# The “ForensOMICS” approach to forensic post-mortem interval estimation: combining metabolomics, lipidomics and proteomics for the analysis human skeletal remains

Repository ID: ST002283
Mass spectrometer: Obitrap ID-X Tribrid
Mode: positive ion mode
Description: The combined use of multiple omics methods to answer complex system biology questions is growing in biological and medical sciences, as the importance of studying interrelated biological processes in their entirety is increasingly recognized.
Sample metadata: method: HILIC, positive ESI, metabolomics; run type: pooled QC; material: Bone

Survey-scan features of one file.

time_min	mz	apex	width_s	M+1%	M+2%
8.37	857.5970	6.2e4	8	144	-
8.37	366.9935	5.6e4	3	-	-
8.38	144.1039	3.5e5	2	-	-
8.40	283.1619	1.4e5	2	-	-
8.40	505.3889	1.0e5	13	79	-
8.40	557.9133	1.0e5	7	-	-
8.40	216.1448	8.3e4	10	-	-
8.40	563.0675	6.3e4	9	-	-
8.41	176.1387	3.0e5	2	-	-
8.41	156.0416	2.2e5	5	-	-
8.41	261.1801	1.3e5	3	-	-
8.41	689.9923	1.3e5	6	-	-
8.41	535.9006	7.3e4	6	-	-
8.41	173.4617	7.3e4	8	-	-
8.41	293.1574	5.2e4	2	-	-
8.42	441.2087	3.8e5	3	17	-
8.42	117.7250	2.4e5	5	-	-
8.42	118.4506	1.4e5	3	-	-
8.42	117.7227	1.2e5	5	-	-
8.42	271.1757	1.2e5	5	-	-
8.42	463.1904	9.8e4	3	-	-
8.42	778.0445	8.3e4	3	-	-
8.42	753.9722	6.9e4	5	-	-
8.42	523.3343	6.8e4	10	-	-
8.44	118.4482	2.4e5	5	-	-
8.44	226.1543	1.1e5	3	-	-
8.44	563.4015	7.3e4	10	-	-
8.44	599.3784	6.2e4	17	-	-
8.44	435.2228	5.7e4	3	-	-
8.45	400.1821	5.6e4	6	-	-
8.45	141.0710	5.3e4	4	-	-
8.46	118.0694	3.1e5	5	-	-
8.46	118.0767	1.1e5	6	-	-
8.46	508.3245	6.4e4	18	-	-
8.46	498.3030	5.3e4	3	-	-
8.46	130.0858	5.2e4	6	-	-
8.48	354.2129	1.3e5	6	-	-
8.48	682.4959	1.3e5	9	-	-
8.48	200.1135	1.1e5	3	-	-
8.48	398.2395	7.8e4	3	-	-
8.48	493.6489	7.3e4	4	-	-
8.49	370.1718	5.7e4	6	-	-
8.51	200.1387	1.0e5	5	-	-
8.52	512.2455	6.9e4	5	39	-
8.52	337.1861	6.7e4	7	-	-
8.54	244.1648	7.3e4	5	-	-
8.57	345.1439	1.3e5	4	20	-
8.57	538.2606	1.2e5	5	27	-
8.57	609.2975	7.9e4	5	-	-
8.58	583.2824	6.3e4	5	40	-
8.58	132.0763	5.9e4	4	-	-
8.58	313.1972	5.3e4	5	-	-
8.60	173.4603	1.1e5	6	-	-
8.61	313.1861	7.1e4	7	-	-
8.64	215.1383	5.2e4	6	-	-
8.65	637.4666	3.1e5	25	-	-
8.65	769.5445	2.1e5	4	-	-
8.65	689.4898	1.9e5	2	69	-
8.65	342.2127	1.6e5	5	14	-
8.65	709.4432	1.3e5	3	54	-
8.65	189.1227	1.2e5	6	-	-
8.65	601.9394	1.2e5	4	-	-
8.65	505.8898	1.2e5	3	-	-
8.65	835.5828	9.7e4	3	118	-
8.65	163.1089	9.7e4	5	-	-
8.65	755.5289	9.3e4	14	-	-
8.65	660.4830	9.2e4	16	53	-
8.65	271.1756	7.8e4	3	-	-
8.65	594.4438	7.5e4	4	-	-
8.65	708.5091	7.3e4	2	41	-
8.65	731.4571	7.2e4	4	-	-
8.65	814.5749	7.0e4	3	-	-
8.65	816.6386	7.0e4	12	34	-
8.65	552.6848	6.9e4	4	-	-
8.65	539.3823	6.9e4	4	-	-
8.65	537.2654	6.9e4	4	-	-
8.65	624.4539	6.4e4	3	-	-
8.65	727.0244	6.4e4	3	-	-
8.65	772.6111	5.9e4	4	-	-
8.65	788.6058	5.9e4	4	-	-
8.65	163.1187	5.8e4	5	-	-
8.65	567.3602	5.4e4	4	-	-
8.65	553.7228	5.3e4	2	-	-
8.65	162.6951	5.2e4	8	-	-
8.65	161.5321	5.2e4	3	-	-
8.65	534.0508	5.2e4	4	-	-
8.68	316.1606	6.8e4	4	-	-
8.71	113.1069	1.9e5	3	-	-
8.71	385.1714	1.3e5	5	22	-
8.71	117.1018	9.1e4	4	-	-
8.71	100.0753	6.5e4	4	-	-
8.71	159.1123	5.9e4	5	-	-
8.71	288.1181	5.9e4	3	-	-
8.71	338.1426	5.3e4	5	-	-
8.72	115.0862	1.3e5	5	-	-
8.72	286.0887	5.4e4	3	-	-
8.72	113.1069	2.1e5	2	-	-
8.72	320.1707	1.6e5	3	17	-
8.72	167.0809	1.0e5	4	-	-
8.72	328.1966	9.2e4	5	-	-
8.72	383.2284	8.2e4	6	-	-
8.72	350.1791	6.6e4	4	-	-
8.74	356.2284	6.4e4	7	-	-
8.74	538.2603	6.0e4	5	24	-
8.78	138.0545	1.6e5	5	-	-
8.78	313.1973	8.0e4	5	-	-
8.79	339.2020	1.9e5	9	23	-
8.79	425.2502	8.6e4	6	31	-
8.79	857.5966	6.2e4	5	71	-
8.79	592.4186	5.3e4	4	66	-
8.80	659.9814	2.1e5	15	-	-
8.80	257.1600	1.6e5	4	13	-
8.80	400.1821	1.1e5	4	26	-
8.80	704.5088	9.9e4	14	-	-
8.80	904.6912	7.8e4	5	45	-
8.80	300.2008	5.2e4	46	-	-
8.81	130.1585	3.6e5	2	-	-
8.81	145.0967	2.7e5	29	-	-
8.81	747.5325	2.5e5	5	79	-
8.81	645.4644	1.9e5	4	87	-
8.81	667.4776	1.8e5	7	-	-
8.81	623.4512	1.7e5	4	-	-
8.81	447.2321	1.4e5	6	28	-
8.81	814.0732	1.3e5	4	-	-
8.81	777.5429	1.1e5	3	32	-
8.81	948.7177	9.4e4	3	-	-
8.81	260.1597	9.3e4	3	-	-
8.81	175.1184	9.1e4	4	-	-
8.81	192.1377	8.7e4	19	-	-
8.81	690.4936	7.8e4	5	-	-
8.81	422.1642	7.7e4	5	-	-
8.81	548.3921	7.5e4	3	58	-
8.81	284.2059	6.9e4	14	-	-
8.81	753.9716	6.7e4	2	-	-
8.81	550.4178	6.7e4	3	-	-
8.81	316.1973	6.3e4	4	-	-
8.81	788.6072	6.0e4	2	-	-
8.81	259.1758	5.9e4	6	-	-
8.81	533.7163	5.7e4	3	-	-
8.81	313.1863	5.6e4	4	-	-
8.81	150.0579	5.5e4	5	-	-
8.81	822.0702	5.2e4	5	-	-
8.82	117.1382	1.9e5	14	-	-
8.83	125.9858	1.1e5	41	-	-
8.84	242.1493	1.9e5	5	13	-
8.84	276.1006	1.1e5	4	-	-
8.85	228.1449	8.7e4	4	-	-
8.87	223.1072	8.2e4	4	-	-
8.88	272.1598	1.5e5	4	-	-
8.88	279.1420	1.2e5	7	-	-
8.88	157.0967	1.0e5	3	-	-
8.90	288.9212	1.3e5	4	-	-
8.90	534.8058	5.5e4	2	-	-
8.90	267.1423	5.2e4	6	-	-
8.90	281.9037	2.4e5	6	-	-
8.90	349.8914	1.6e5	4	-	-
8.90	417.8789	1.5e5	4	10	-
8.90	420.8844	9.4e4	3	-	-
8.90	485.8661	5.4e4	4	-	-
8.91	553.8525	1.5e5	4	-	-
8.91	621.8400	1.4e5	3	13	-
8.91	757.8142	9.3e4	3	-	-
8.91	608.8752	7.5e4	5	-	-
8.91	689.8271	7.0e4	5	-	-
8.91	624.8457	6.2e4	5	-	-
8.91	556.8584	5.5e4	3	-	-
8.92	825.8014	7.5e4	4	-	-
8.93	299.1818	4.1e5	5	16	-
8.93	217.1042	1.1e5	9	-	-
8.94	167.0786	1.5e5	7	-	-
8.94	287.1817	1.4e5	4	-	-
8.94	131.0811	1.0e5	6	-	-
8.94	435.2320	9.6e4	3	-	-
8.94	437.2349	9.4e4	10	-	-
8.94	393.2092	9.2e4	10	-	-
8.94	305.1562	9.1e4	10	-	-
8.94	481.2608	8.2e4	10	-	-
8.94	376.1953	7.5e4	3	-	-
8.94	261.1301	7.3e4	10	-	-
8.94	226.1656	6.1e4	3	-	-
8.94	560.2423	5.9e4	5	-	-
8.94	359.2397	5.5e4	6	-	-
8.94	465.2434	5.4e4	3	-	-
8.94	449.2111	5.4e4	5	-	-
8.94	282.1188	5.3e4	3	-	-
8.94	485.2822	5.2e4	3	-	-
8.95	309.1524	3.2e5	4	15	-
8.95	477.2423	1.6e5	5	25	-
8.95	489.2423	1.1e5	3	37	-
8.95	205.0690	1.0e5	3	-	-
8.95	447.2318	7.4e4	3	-	-
8.96	736.8551	3.4e5	4	12	-
8.96	173.4589	7.2e4	9	-	-
8.97	907.3246	2.2e5	5	100	-
8.97	975.3123	2.1e5	4	97	-
8.97	357.1529	1.7e5	3	18	-
8.97	518.2686	1.2e5	4	28	-
8.97	489.2059	9.5e4	4	-	-
8.97	140.0677	9.0e4	6	-	-
8.97	324.1633	8.6e4	4	-	-
8.97	380.1902	6.8e4	4	-	-
8.97	323.1680	6.6e4	4	-	-
8.97	173.0779	6.5e4	8	-	-
8.97	396.2348	6.0e4	3	-	-
8.97	668.8680	5.9e4	4	-	-
8.98	941.3181	2.4e5	4	59	-
8.98	873.3309	2.4e5	4	10	-
8.98	839.3372	1.9e5	5	118	-
8.98	805.3436	1.8e5	6	68	-
8.98	771.3500	1.4e5	4	152	-
8.98	173.4619	1.2e5	4	-	-
8.98	737.3568	8.6e4	4	49	-
8.98	364.1948	5.5e4	4	-	-
8.99	161.1028	8.3e4	4	-	-
8.99	328.1967	5.5e4	5	-	-
8.99	272.1709	5.2e4	3	-	-
9.00	350.1792	3.5e5	3	16	-
9.00	253.1263	1.9e5	3	-	-
9.00	265.1263	7.5e4	3	-	-
9.00	299.2182	6.4e4	4	-	-
9.00	188.1388	6.0e4	3	-	-
9.03	760.8202	6.2e4	3	-	-
9.03	692.8324	5.5e4	6	-	-
9.04	130.1586	3.3e5	7	-	-
9.04	162.0496	1.5e5	2	-	-
9.04	313.1974	1.5e5	4	12	-
9.04	349.1826	1.1e5	10	-	-
9.04	314.1337	9.6e4	7	-	-
9.04	525.2864	8.7e4	6	-	-
9.04	298.0240	7.0e4	3	-	-
9.04	272.1596	6.9e4	5	-	-
9.04	440.2495	6.6e4	5	-	-
9.04	488.8714	6.0e4	7	-	-
9.05	306.8935	6.5e4	12	-	-
9.06	216.9220	9.2e4	7	-	-
9.07	463.1904	6.4e4	3	-	-
9.07	158.0919	5.8e4	3	-	-
9.08	141.0654	2.5e5	5	-	-
9.08	323.1680	1.2e5	6	11	-
9.10	301.1861	8.1e4	6	-	-
9.11	133.1331	3.0e5	5	6	-
9.11	414.2341	5.3e4	5	-	-
9.12	451.2269	1.1e5	5	20	-
9.13	491.2580	5.1e4	3	-	-
9.14	160.0340	1.5e5	5	-	-
9.14	492.2534	8.1e4	5	22	-
9.14	518.2685	6.2e4	5	-	-
9.16	273.1661	3.0e5	5	10	-
9.16	350.9617	7.4e4	5	-	-
9.16	296.0084	6.0e4	6	-	-
9.17	201.2400	5.2e4	39	-	-
9.18	126.0545	2.2e5	29	-	-
9.18	182.0894	1.7e5	4	-	-
9.18	370.2081	1.0e5	5	-	-
9.18	279.1331	5.2e4	8	-	-
9.19	243.1443	4.0e5	3	10	-
9.19	130.1586	3.5e5	11	-	-
9.19	448.1794	2.8e5	3	26	-
9.19	426.1977	2.7e5	3	18	-
9.19	144.9817	2.1e5	32	-	-
9.19	392.1901	2.1e5	5	21	-
9.19	380.1901	1.5e5	3	-	-
9.19	343.1969	1.3e5	5	-	-
9.19	173.4613	1.1e5	3	-	-
9.19	504.2533	1.0e5	4	-	-
9.19	271.1756	1.0e5	5	-	-
9.19	398.2873	8.6e4	2	-	-
9.19	281.1001	8.3e4	2	-	-
9.19	293.1576	7.8e4	5	-	-
9.19	421.2164	7.7e4	5	-	-
9.19	520.2841	6.5e4	4	-	-
9.19	398.2391	5.9e4	7	-	-
9.19	313.1861	5.7e4	5	-	-
9.19	422.1639	5.2e4	4	-	-
9.19	498.3026	5.2e4	4	-	-
9.20	130.0858	1.9e5	5	-	-
9.22	182.0806	1.2e5	6	13	-
9.22	226.0443	8.3e4	6	-	-
9.22	362.0191	5.7e4	5	-	-
9.23	369.2128	1.2e5	7	-	-
9.23	335.1685	5.8e4	6	-	-
9.26	126.0544	1.8e5	3	-	-
9.26	242.1491	1.7e5	5	9	-
9.26	264.1309	1.2e5	3	-	-
9.26	324.1633	1.1e5	4	-	-
9.26	400.2182	7.3e4	4	-	-
9.26	111.0912	7.2e4	112	-	-
9.26	325.9661	7.1e4	5	-	-
9.26	336.1631	6.9e4	4	-	-
9.26	393.9538	6.5e4	5	-	-
9.26	205.0676	6.4e4	5	-	-
9.26	314.1811	6.1e4	4	-	-
9.26	433.2160	9.2e4	4	24	-
9.28	362.1791	2.2e5	5	18	-
9.28	340.1971	1.9e5	4	14	-
9.28	173.4610	6.1e4	7	-	-
9.30	187.1070	2.3e5	5	11	-
9.35	130.1585	2.5e5	6	-	-
9.35	245.1487	1.4e5	6	10	-
9.35	497.2708	9.5e4	6	-	-
9.35	213.1227	8.2e4	6	-	-
9.35	167.1537	6.5e4	18	-	-
9.35	169.1694	6.0e4	23	-	-
9.35	627.3453	5.1e4	4	-	-
9.35	463.2272	5.1e4	5	30	-
9.36	126.0545	2.1e5	8	-	-
9.37	513.2289	6.5e4	4	-	-
9.38	214.1292	2.9e5	5	9	12
9.38	430.9128	1.2e5	10	-	-
9.38	129.1018	8.7e4	7	-	-
9.38	498.9000	6.6e4	10	-	-
9.39	265.1263	2.0e5	6	-	-
9.39	243.1443	1.6e5	5	13	-
9.39	238.1154	8.3e4	6	-	-
9.39	529.2964	5.3e4	5	-	-
9.40	442.1923	1.6e5	5	22	-
9.40	329.1809	7.4e4	5	-	-
9.43	127.0861	5.9e4	7	-	-
9.44	130.1586	2.7e5	4	-	-
9.44	301.2337	2.5e5	5	13	-
9.44	194.0894	1.9e5	4	-	-
9.44	335.2180	1.7e5	4	16	-
9.44	174.1232	1.5e5	4	-	-
9.44	228.1335	1.2e5	4	-	-
9.44	172.1075	1.0e5	4	-	-
9.44	143.0810	9.7e4	5	-	-
9.44	139.1225	6.5e4	43	-	-
9.44	155.0810	5.2e4	6	-	-
9.44	472.2755	5.2e4	4	-	-
9.45	316.9815	2.2e5	3	-	-
9.45	350.1792	1.4e5	3	-	-
9.45	237.9725	1.4e5	5	-	-
9.45	267.1421	1.3e5	4	-	-
9.45	384.9695	1.0e5	3	-	-
9.45	539.2443	1.0e5	6	-	-
9.45	463.2272	8.7e4	4	-	-
9.45	244.2123	8.6e4	4	-	-
9.45	245.1600	7.9e4	4	-	-
9.45	452.9563	6.6e4	4	-	-
9.45	420.0145	6.3e4	3	-	-
9.45	463.9780	6.3e4	3	-	-
9.45	314.9073	6.3e4	5	-	-
9.45	520.9432	6.2e4	3	-	-
9.45	577.2683	6.0e4	3	-	-
9.45	291.1419	5.3e4	4	-	-
9.46	148.0034	1.8e5	4	-	-
9.47	286.1865	2.5e5	4	13	-
9.47	400.2183	7.7e4	4	-	-
9.47	242.1492	6.9e4	4	-	-
9.47	542.2914	6.3e4	4	-	-
9.48	118.0858	3.3e5	4	-	-
9.48	130.1586	3.0e5	6	-	-
9.48	305.9597	2.8e5	5	-	-
9.48	356.2034	1.5e5	6	12	-
9.48	173.4597	1.0e5	2	-	-
9.48	522.2633	9.3e4	3	-	-
9.48	373.9477	9.0e4	6	-	-
9.48	366.1744	8.9e4	4	-	-
9.48	509.9214	8.2e4	6	-	-
9.48	441.9347	7.9e4	6	-	-
9.48	427.2404	7.6e4	4	-	-
9.48	489.2423	5.7e4	12	-	-
9.48	335.1680	1.3e5	5	-	-
9.48	272.1596	1.1e5	6	-	-
9.48	471.2550	5.2e4	6	-	-
9.49	483.2188	5.3e4	6	-	-
9.49	394.2076	5.3e4	9	-	-
9.49	371.2398	5.2e4	5	-	-
9.51	294.9379	1.0e5	17	-	-
9.51	216.9220	8.8e4	17	-	-
9.51	424.8962	5.4e4	19	-	-
9.52	417.8788	7.1e4	17	-	-
9.52	313.1861	5.9e4	6	-	-
9.52	175.1071	5.3e4	4	-	-
9.53	336.1633	1.4e5	5	13	-
9.53	314.1813	8.9e4	5	-	-
9.54	126.0545	2.7e5	8	-	-
9.54	430.9128	2.0e5	13	-	-
9.54	158.9635	2.0e5	16	-	-
9.54	362.9256	1.4e5	14	-	-
9.54	498.9001	1.2e5	11	-	-
9.54	173.4599	9.2e4	4	-	-
9.54	566.8869	7.0e4	13	-	-
9.54	420.8843	5.3e4	14	-	-
9.55	165.0629	1.8e5	3	-	-
9.55	144.0780	7.6e4	3	-	-
9.56	118.0858	3.3e5	4	-	-
9.56	205.1176	2.2e5	5	-	-
9.56	258.1304	1.9e5	3	8	-
9.56	189.1228	1.5e5	3	-	-
9.56	380.1902	8.8e4	3	-	-
9.56	358.2076	7.7e4	5	-	-
9.56	309.1524	5.9e4	5	-	-
9.56	504.2532	5.6e4	4	-	-
9.61	126.0545	2.3e5	3	-	-
9.63	118.0858	2.9e5	5	-	-
9.63	130.1586	2.8e5	6	-	-
9.63	288.9210	1.7e5	18	-	-
9.63	243.1443	1.1e5	7	-	-
9.63	168.0738	1.1e5	5	-	-
